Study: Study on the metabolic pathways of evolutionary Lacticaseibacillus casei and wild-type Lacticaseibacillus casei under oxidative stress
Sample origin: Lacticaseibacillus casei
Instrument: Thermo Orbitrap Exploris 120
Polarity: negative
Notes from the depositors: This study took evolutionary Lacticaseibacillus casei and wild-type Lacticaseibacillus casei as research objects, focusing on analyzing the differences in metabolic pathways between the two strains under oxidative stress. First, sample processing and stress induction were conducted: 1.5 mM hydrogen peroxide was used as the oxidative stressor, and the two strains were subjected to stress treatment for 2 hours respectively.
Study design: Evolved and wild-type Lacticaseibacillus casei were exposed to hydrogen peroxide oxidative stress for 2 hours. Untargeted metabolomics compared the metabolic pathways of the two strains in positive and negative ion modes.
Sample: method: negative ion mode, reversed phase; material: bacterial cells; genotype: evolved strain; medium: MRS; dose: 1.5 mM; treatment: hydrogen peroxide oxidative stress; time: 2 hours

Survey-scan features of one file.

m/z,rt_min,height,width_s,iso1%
117.0194,0.66,1.4e6,12,-
359.0499,0.66,9.8e5,2,-
286.0239,0.66,8.2e5,3,-
347.1209,0.66,7.9e5,3,-
196.9762,0.66,7.8e5,2,-
323.0793,0.66,3.0e6,3,-
381.0844,0.66,2.9e6,3,-
336.8878,0.66,2.1e6,2,-
247.0937,0.66,2.0e6,2,-
270.0290,0.66,2.0e6,3,-
321.0635,0.66,1.7e6,2,-
181.0604,0.66,1.4e6,6,-
507.1569,0.66,1.3e6,2,-
265.0137,0.66,1.1e6,2,-
646.7915,0.66,9.7e5,2,-
624.8088,0.66,9.7e5,1,-
395.0631,0.66,9.7e5,2,-
428.1192,0.66,8.8e5,2,-
440.0631,0.66,8.5e5,2,-
284.9996,0.66,7.5e5,1,-
350.0775,0.66,5.3e5,2,-
213.0173,0.67,2.7e6,4,-
434.8645,0.67,2.6e6,2,-
118.9987,0.67,2.4e6,3,-
257.8114,0.67,2.2e6,1,-
275.0885,0.67,2.2e6,2,-
351.0724,0.67,1.7e6,4,-
259.8083,0.67,1.7e6,2,-
159.9654,0.67,1.6e6,1,-
550.0615,0.67,1.3e6,1,-
156.9253,0.67,1.3e6,2,-
352.8616,0.67,1.2e6,3,-
497.0446,0.67,1.2e6,2,-
247.0405,0.67,1.2e6,2,-
231.0278,0.67,1.1e6,4,-
256.0594,0.67,1.1e6,2,-
345.0704,0.67,1.0e6,1,-
279.0530,0.67,9.8e5,2,-
152.9864,0.67,9.0e5,2,-
192.0515,0.67,8.4e5,3,-
334.9916,0.67,8.4e5,2,-
511.0852,0.67,8.3e5,1,-
192.9577,0.67,7.9e5,1,-
191.0562,0.67,7.9e5,3,-
344.0868,0.67,7.8e5,3,-
318.0596,0.67,7.4e5,2,-
141.0194,0.67,7.2e5,2,-
155.0020,0.67,6.9e5,2,-
402.0923,0.67,6.9e5,2,-
570.7969,0.67,6.7e5,1,-
190.0722,0.67,6.5e5,3,-
523.0970,0.67,6.4e5,1,-
336.0620,0.67,6.1e5,1,-
125.0245,0.67,5.6e5,6,-
202.0835,0.67,5.6e5,1,-
199.8051,0.67,3.4e6,1,-
363.0716,0.67,1.3e6,2,-
72.9931,0.67,1.1e6,3,-
170.9023,0.67,9.5e5,2,-
568.0357,0.67,8.3e5,1,-
160.8422,0.67,7.9e5,2,-
205.8398,0.67,5.8e5,1,-
163.0249,0.68,3.1e6,5,-
413.1088,0.68,2.6e6,2,-
174.0773,0.68,2.6e6,2,-
154.9283,0.68,2.4e6,3,-
247.0225,0.68,2.1e6,2,-
315.1313,0.68,2.0e6,2,-
354.1074,0.68,1.9e6,2,-
314.8959,0.68,1.7e6,2,-
293.0686,0.68,1.3e6,1,-
470.0588,0.68,1.3e6,1,-
371.0986,0.68,1.1e6,2,-
92.9281,0.68,1.1e6,3,-
264.0726,0.68,1.1e6,2,-
215.1038,0.68,8.9e5,1,-
329.1096,0.68,8.7e5,3,-
337.0950,0.68,8.0e5,2,-
415.1241,0.68,7.3e5,1,-
272.0545,0.68,6.6e5,2,-
452.0840,0.68,6.5e5,1,-
73.0295,0.68,5.9e5,8,-
330.8699,0.68,5.7e5,1,-
269.0449,0.68,5.0e5,1,-
181.0177,0.68,2.8e6,2,-
202.9963,0.68,2.3e6,2,-
265.0944,0.68,2.2e6,2,-
256.1305,0.68,2.2e6,2,-
285.0830,0.68,1.9e6,2,-
318.0944,0.68,1.4e6,2,-
99.0088,0.68,1.2e6,8,-
350.0505,0.68,1.1e6,1,-
306.0502,0.68,8.9e5,1,-
159.0413,0.68,8.3e5,2,-
312.0607,0.68,8.0e5,1,-
179.0459,0.68,6.8e5,3,-
250.0594,0.68,6.7e5,1,-
262.0570,0.68,6.3e5,2,-
405.1272,0.68,6.1e5,1,-
201.0994,0.68,5.6e5,1,-
263.0584,0.68,5.3e5,1,-
181.9474,0.68,4.3e5,4,-
444.0343,0.69,3.2e6,1,-
252.0725,0.69,2.0e6,2,-
314.0759,0.69,1.6e6,1,-
471.1138,0.69,1.6e6,1,-
273.1206,0.69,1.4e6,2,-
189.0042,0.69,1.4e6,2,-
316.1154,0.69,1.3e6,2,-
209.0667,0.69,1.3e6,5,-
326.0397,0.69,9.1e5,1,-
267.1466,0.69,7.7e5,2,-
276.1203,0.69,6.9e5,2,-
359.1198,0.69,6.4e5,2,-
214.0835,0.69,5.6e5,2,-
299.0289,0.69,5.2e5,1,-
239.0345,0.69,4.6e5,2,-
242.0519,0.69,2.2e6,5,-
373.1366,0.69,2.0e6,2,-
201.0518,0.69,1.8e6,2,-
304.1153,0.69,1.7e6,2,-
228.0628,0.69,1.3e6,2,-
404.1052,0.69,7.1e5,3,-
526.1200,0.69,6.7e5,1,-
459.1143,0.69,6.6e5,1,-
446.1531,0.69,6.6e5,4,-
502.1082,0.69,4.8e5,1,-
361.1366,0.70,3.1e6,2,-
389.1316,0.70,2.3e6,2,15
331.1262,0.70,2.0e6,2,-
317.1468,0.70,1.8e6,3,-
246.1097,0.70,1.6e6,3,-
280.1040,0.70,1.5e6,2,-
332.1102,0.70,1.5e6,2,-
371.1572,0.70,1.4e6,2,-
430.1581,0.70,1.4e6,2,-
307.1150,0.70,1.4e6,2,-
203.1039,0.70,1.2e6,2,-
339.0959,0.70,1.2e6,2,-
402.1631,0.70,1.2e6,2,-
362.1203,0.70,1.1e6,2,-
436.1579,0.70,1.0e6,2,-
542.2584,0.70,9.1e5,1,-
269.0182,0.70,8.4e5,2,-
558.1446,0.70,8.1e5,2,-
340.0557,0.70,6.9e5,2,-
397.1145,0.70,6.8e5,3,-
469.1337,0.70,6.7e5,1,-
303.1312,0.70,6.4e5,3,-
432.1741,0.70,6.1e5,2,-
183.0067,0.70,6.0e5,1,-
296.0991,0.70,5.8e5,5,-
530.2225,0.70,5.6e5,2,-
485.1999,0.70,5.4e5,2,-
258.1098,0.70,5.3e5,1,-
588.2270,0.70,5.2e5,1,-
541.1664,0.70,5.0e5,2,-
337.1258,0.70,4.7e5,2,-
542.1480,0.70,4.5e5,2,-
391.1475,0.70,4.1e5,1,-
358.0557,0.70,4.1e5,2,-
476.1633,0.70,4.0e5,1,-
418.1581,0.70,3.3e6,2,15
217.0831,0.70,3.3e6,2,-
171.0413,0.70,2.8e6,2,-
460.1688,0.70,2.7e6,2,18
262.0934,0.70,2.6e6,2,-
243.0988,0.70,2.2e6,2,-
386.1681,0.70,2.0e6,2,-
284.1366,0.70,1.9e6,1,-
520.1724,0.70,1.9e6,2,27
314.1014,0.70,1.8e6,1,-
444.1738,0.70,1.8e6,2,-
299.1363,0.70,1.8e6,2,-
134.0473,0.70,1.7e6,2,-
341.1466,0.70,1.7e6,2,-
190.0359,0.70,1.6e6,2,-
288.1203,0.70,1.5e6,2,-
443.1904,0.70,1.5e6,2,-
345.1416,0.70,1.4e6,2,-
255.0723,0.70,1.4e6,3,-
359.1574,0.70,1.3e6,2,-
173.0933,0.70,1.3e6,2,-
341.1202,0.70,1.2e6,2,-
558.2173,0.70,1.2e6,2,-
515.2109,0.70,1.1e6,2,-
272.0890,0.70,1.1e6,2,-
282.0834,0.70,1.0e6,2,-
187.1089,0.70,1.0e6,2,-
556.2380,0.70,1.0e6,2,-
171.0777,0.70,1.0e6,2,-
318.1311,0.70,1.0e6,2,-
299.0995,0.70,9.7e5,2,-
474.1844,0.70,9.0e5,2,-
491.1630,0.70,8.3e5,1,-
351.1050,0.70,8.3e5,2,-
618.2383,0.70,8.1e5,1,-
433.1578,0.70,8.1e5,2,-
439.1248,0.70,8.0e5,1,-
448.1691,0.70,8.0e5,2,-
